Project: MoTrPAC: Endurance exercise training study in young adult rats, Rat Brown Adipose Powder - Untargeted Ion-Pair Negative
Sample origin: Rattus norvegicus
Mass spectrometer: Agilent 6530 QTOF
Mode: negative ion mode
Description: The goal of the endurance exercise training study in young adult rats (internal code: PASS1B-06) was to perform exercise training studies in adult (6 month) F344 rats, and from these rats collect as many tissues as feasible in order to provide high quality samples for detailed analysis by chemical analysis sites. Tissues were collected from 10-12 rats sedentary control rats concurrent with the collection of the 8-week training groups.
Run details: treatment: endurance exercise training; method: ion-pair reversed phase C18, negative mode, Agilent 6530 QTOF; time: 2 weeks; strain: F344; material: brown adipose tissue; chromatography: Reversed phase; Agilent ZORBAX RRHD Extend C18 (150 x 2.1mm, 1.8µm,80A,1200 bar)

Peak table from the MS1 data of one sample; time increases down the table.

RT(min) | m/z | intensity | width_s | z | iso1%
10.56 | 896.092 | 3.4e3 | 6 | 1 | 42
10.56 | 685.045 | 3.3e3 | 5 | - | -
10.56 | 883.211 | 2.9e3 | 4 | 1 | 60
10.56 | 795.259 | 2.8e3 | 4 | - | -
10.56 | 1081.382 | 2.7e3 | 4 | - | -
10.56 | 1003.051 | 2.5e3 | 5 | 1 | 46
10.56 | 506.094 | 2.2e3 | 5 | - | -
10.57 | 804.885 | 4.2e3 | 9 | 1 | 18
10.57 | 512.114 | 3.7e3 | 6 | - | -
10.57 | 316.921 | 3.2e3 | 28 | - | -
10.57 | 571.853 | 3.1e3 | 9 | - | -
10.57 | 594.049 | 3.0e3 | 6 | - | -
10.57 | 443.065 | 2.6e3 | 6 | - | -
10.57 | 1078.934 | 2.3e3 | 8 | 1 | 29
10.59 | 634.930 | 6.1e3 | 11 | 1 | 22
10.59 | 719.907 | 5.7e3 | 8 | 1 | 21
10.59 | 889.860 | 2.6e3 | 9 | - | -
10.59 | 549.953 | 2.6e3 | 13 | - | -
10.59 | 650.924 | 2.6e3 | 10 | 1 | 17
10.59 | 589.922 | 2.4e3 | 8 | - | -
10.59 | 697.923 | 2.4e3 | 9 | - | -
10.59 | 635.058 | 2.3e3 | 4 | - | -
10.59 | 1056.950 | 2.3e3 | 9 | - | -
10.59 | 735.902 | 2.1e3 | 9 | - | -
10.61 | 465.108 | 3.1e3 | 5 | - | -
10.62 | 792.946 | 7.2e3 | 5 | - | -
10.62 | 1151.969 | 7.2e3 | 6 | - | -
10.62 | 1173.953 | 4.7e3 | 3 | - | -
10.62 | 877.925 | 3.8e3 | 5 | - | -
10.62 | 1195.932 | 2.3e3 | 3 | - | -
10.62 | 786.930 | 2.3e3 | 6 | - | -
10.64 | 1129.986 | 9.9e3 | 6 | 1 | 41
10.64 | 679.969 | 4.4e3 | 5 | - | -
10.64 | 701.952 | 4.0e3 | 5 | 1 | 30
10.64 | 1145.977 | 3.8e3 | 6 | 1 | 24
10.64 | 1123.997 | 3.3e3 | 7 | - | -
10.64 | 902.019 | 2.9e3 | 3 | - | -
10.64 | 1084.978 | 2.7e3 | 5 | - | -
10.64 | 913.010 | 2.6e3 | 5 | - | -
10.64 | 1106.964 | 2.3e3 | 4 | - | -
10.64 | 698.986 | 2.1e3 | 6 | - | -
10.66 | 782.134 | 5.4e3 | 6 | 1 | 45
10.66 | 1102.020 | 3.2e3 | 6 | 1 | 33
10.66 | 678.952 | 2.9e3 | 5 | - | -
10.67 | 793.101 | 9.6e3 | 5 | 1 | 27
10.67 | 1193.135 | 4.2e3 | 6 | 1 | 55
10.67 | 878.078 | 3.3e3 | 5 | 1 | 42
10.67 | 787.083 | 2.1e3 | 6 | - | -
10.71 | 828.113 | 4.3e3 | 8 | - | -
10.72 | 495.101 | 1.1e4 | 6 | 2 | 37
10.74 | 593.020 | 2.5e3 | 5 | 1 | 27
10.74 | 882.116 | 2.4e3 | 6 | 1 | 48
10.74 | 904.106 | 2.2e3 | 7 | 1 | 36
10.74 | 884.077 | 2.1e3 | 6 | - | -
10.76 | 1035.172 | 3.9e3 | 8 | 1 | 41
10.76 | 885.091 | 3.6e3 | 7 | 1 | 44
10.76 | 1061.064 | 2.4e3 | 6 | 1 | 44
10.77 | 976.087 | 5.6e3 | 8 | 1 | 42
10.89 | 989.957 | 3.3e3 | 9 | 1 | 27
10.89 | 590.942 | 2.9e3 | 7 | - | -
10.89 | 776.109 | 2.8e3 | 4 | 1 | 24
10.89 | 613.950 | 2.4e3 | 4 | - | -
10.89 | 646.887 | 2.1e3 | 3 | - | -
10.91 | 1078.930 | 8.0e3 | 4 | - | -
10.91 | 628.913 | 4.4e3 | 14 | - | -
10.91 | 1094.897 | 2.9e3 | 14 | 1 | 28
10.91 | 529.975 | 2.9e3 | 16 | - | -
10.91 | 605.914 | 2.1e3 | 12 | - | -
10.92 | 1072.914 | 9.1e3 | 11 | - | -
10.92 | 624.905 | 4.0e3 | 16 | - | -
10.92 | 1090.885 | 2.6e3 | 14 | - | -
10.92 | 563.906 | 2.5e3 | 12 | - | -
10.94 | 621.924 | 5.3e3 | 8 | - | -
10.94 | 1028.983 | 4.5e3 | 12 | 1 | 38
10.94 | 625.940 | 2.9e3 | 16 | - | -
10.94 | 1058.949 | 2.1e3 | 15 | - | -
10.94 | 587.979 | 2.1e3 | 12 | 1 | 40
10.96 | 1068.904 | 9.7e3 | 9 | 1 | 30
10.96 | 521.007 | 7.3e3 | 8 | - | -
10.96 | 1042.951 | 4.6e3 | 5 | 1 | 34
10.96 | 1028.001 | 4.0e3 | 8 | - | -
10.96 | 789.451 | 2.8e3 | 6 | - | -
10.96 | 1043.451 | 2.6e3 | 7 | - | -
10.96 | 623.924 | 2.4e3 | 15 | - | -
10.96 | 524.962 | 2.1e3 | 8 | 2 | 44
10.97 | 652.047 | 1.1e4 | 6 | 1 | 26
10.97 | 561.908 | 5.4e3 | 11 | 1 | 18
10.97 | 771.947 | 4.8e3 | 6 | - | -
10.97 | 1063.901 | 2.2e3 | 10 | - | -
10.97 | 1035.468 | 2.2e3 | 8 | 1 | 33
10.97 | 1023.976 | 2.2e3 | 7 | - | -
10.99 | 1159.042 | 3.1e3 | 5 | 1 | 39
10.99 | 532.446 | 2.4e3 | 7 | - | -
10.99 | 1073.917 | 2.3e3 | 12 | - | -
11.01 | 835.040 | 5.1e3 | 5 | 1 | 29
11.02 | 739.202 | 6.2e3 | 17 | 1 | 24
11.04 | 590.931 | 5.6e3 | 10 | 1 | 25
11.04 | 549.953 | 4.4e3 | 17 | - | -
11.04 | 576.911 | 2.7e3 | 10 | - | -
11.04 | 1045.958 | 2.2e3 | 11 | 2 | 74
